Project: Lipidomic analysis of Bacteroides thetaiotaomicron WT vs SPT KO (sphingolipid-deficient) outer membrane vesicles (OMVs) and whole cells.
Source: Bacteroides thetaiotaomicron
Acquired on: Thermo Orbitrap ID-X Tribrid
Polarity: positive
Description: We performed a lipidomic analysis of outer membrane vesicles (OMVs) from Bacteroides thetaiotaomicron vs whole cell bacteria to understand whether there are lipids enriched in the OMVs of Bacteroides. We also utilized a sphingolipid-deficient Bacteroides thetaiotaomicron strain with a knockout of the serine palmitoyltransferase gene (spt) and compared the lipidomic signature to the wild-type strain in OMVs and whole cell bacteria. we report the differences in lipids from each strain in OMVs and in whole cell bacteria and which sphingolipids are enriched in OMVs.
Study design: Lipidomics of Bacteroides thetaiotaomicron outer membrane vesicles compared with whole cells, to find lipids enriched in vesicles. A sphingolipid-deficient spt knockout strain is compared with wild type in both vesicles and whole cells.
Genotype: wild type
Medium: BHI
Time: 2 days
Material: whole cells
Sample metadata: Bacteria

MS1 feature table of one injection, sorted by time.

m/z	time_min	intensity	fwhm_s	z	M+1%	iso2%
1072.212	8.46	9.9e4	3	2	195	-
752.431	8.46	9.1e4	5	-	-	-
826.429	8.46	9.1e4	4	-	-	-
780.453	8.46	8.5e4	4	-	-	-
1483.921	8.46	8.0e4	3	-	-	-
774.413	8.46	7.2e4	7	-	-	-
1418.944	8.47	3.5e5	2	1	94	-
1050.229	8.47	3.0e5	2	2	90	-
736.560	8.47	2.8e5	2	1	61	-
1419.445	8.47	2.7e5	3	2	121	-
661.513	8.47	2.4e5	2	1	42	-
801.432	8.47	1.8e5	6	1	76	-
1453.940	8.47	1.8e5	3	-	-	-
1455.922	8.47	1.6e5	2	-	-	-
1118.173	8.47	1.5e5	2	2	91	-
802.929	8.47	1.1e5	3	-	-	-
1428.935	8.47	1.1e5	2	-	-	-
1139.168	8.47	9.1e4	3	2	128	-
1127.172	8.47	8.3e4	3	-	-	-
810.923	8.47	7.2e4	4	-	-	-
863.402	8.47	6.0e4	7	-	-	-
965.389	8.47	5.6e4	5	-	-	-
1400.471	8.48	3.4e5	2	2	246	-
1407.952	8.48	3.3e5	2	2	148	-
860.427	8.48	3.3e5	4	1	41	-
753.456	8.48	2.6e5	3	2	90	-
1366.996	8.48	2.4e5	2	2	160	-
1055.204	8.48	2.4e5	2	2	169	-
1341.990	8.48	2.4e5	2	1	67	-
791.449	8.48	2.3e5	2	2	81	-
1098.191	8.48	2.2e5	2	-	-	-
1447.928	8.48	2.2e5	2	-	-	-
784.943	8.48	2.0e5	3	-	-	-
1436.932	8.48	1.9e5	2	2	121	-
914.399	8.48	1.8e5	5	1	56	-
1369.007	8.48	1.8e5	3	-	-	-
358.731	8.48	1.7e5	2	-	-	-
377.704	8.48	1.6e5	4	2	58	-
1484.922	8.48	1.6e5	2	-	-	-
1065.709	8.48	1.5e5	2	-	-	-
805.435	8.48	1.5e5	2	2	72	-
1433.921	8.48	1.3e5	2	2	184	-
789.427	8.48	1.3e5	3	2	127	-
1422.455	8.48	1.2e5	3	-	-	-
950.370	8.48	1.2e5	5	1	57	-
1087.191	8.48	1.2e5	3	2	135	-
1468.919	8.48	1.2e5	2	-	-	-
1142.677	8.48	1.1e5	3	-	-	-
1458.423	8.48	1.1e5	2	2	146	-
760.464	8.48	1.1e5	3	2	65	-
836.421	8.48	1.0e5	3	2	112	-
1098.694	8.48	8.7e4	2	-	-	-
757.455	8.48	8.6e4	3	-	-	-
1449.930	8.48	8.5e4	3	2	151	-
450.873	8.48	6.6e4	9	-	-	-
275.164	8.48	5.9e4	11	-	-	-
1388.976	8.48	3.2e5	2	2	159	-
556.494	8.48	3.0e5	4	1	46	-
750.448	8.48	2.6e5	3	2	71	-
1356.508	8.48	2.3e5	2	-	-	-
1410.958	8.48	2.2e5	2	2	85	-
1061.220	8.48	2.2e5	2	2	121	-
1039.236	8.48	1.6e5	2	2	119	-
1477.912	8.48	1.6e5	2	1	102	86
768.433	8.48	1.5e5	3	2	135	-
1084.181	8.48	1.5e5	2	2	101	-
1100.190	8.48	1.4e5	2	2	160	-
1227.952	8.48	1.4e5	2	-	-	-
1121.183	8.48	1.2e5	3	2	150	-
775.441	8.48	1.2e5	3	2	57	-
1103.197	8.48	1.1e5	3	2	205	-
1152.669	8.48	1.0e5	2	-	-	-
775.491	8.48	1.0e5	3	-	-	-
792.435	8.48	1.0e5	3	2	75	-
1396.628	8.48	9.4e4	2	-	-	-
823.421	8.48	9.3e4	3	2	68	-
699.979	8.48	9.0e4	2	-	-	-
809.435	8.48	8.6e4	3	2	71	-
752.604	8.48	8.4e4	3	-	-	-
1108.684	8.48	7.4e4	3	2	211	-
691.525	8.48	6.6e4	2	-	-	-
1119.677	8.48	6.4e4	2	-	-	-
1032.373	8.48	6.2e4	5	-	-	-
761.952	8.48	6.0e4	3	-	-	-
1107.697	8.48	5.9e4	3	-	-	-
779.450	8.49	2.0e5	4	-	-	-
853.432	8.49	1.7e5	4	1	41	-
582.545	8.49	1.4e5	3	1	42	-
928.415	8.49	1.3e5	6	-	-	-
521.456	8.49	1.1e5	10	-	-	-
400.707	8.49	1.1e5	4	-	-	-
1453.440	8.49	1.1e5	3	-	-	-
1204.967	8.49	8.2e4	2	-	-	-
967.362	8.49	5.5e4	6	-	-	-
820.413	8.50	2.7e5	4	-	-	-
902.416	8.50	1.1e5	5	-	-	-
964.386	8.50	9.2e4	5	-	-	-
867.448	8.50	8.7e4	4	-	-	-
1112.192	8.50	7.6e4	3	-	-	-
869.419	8.50	7.4e4	6	-	-	-
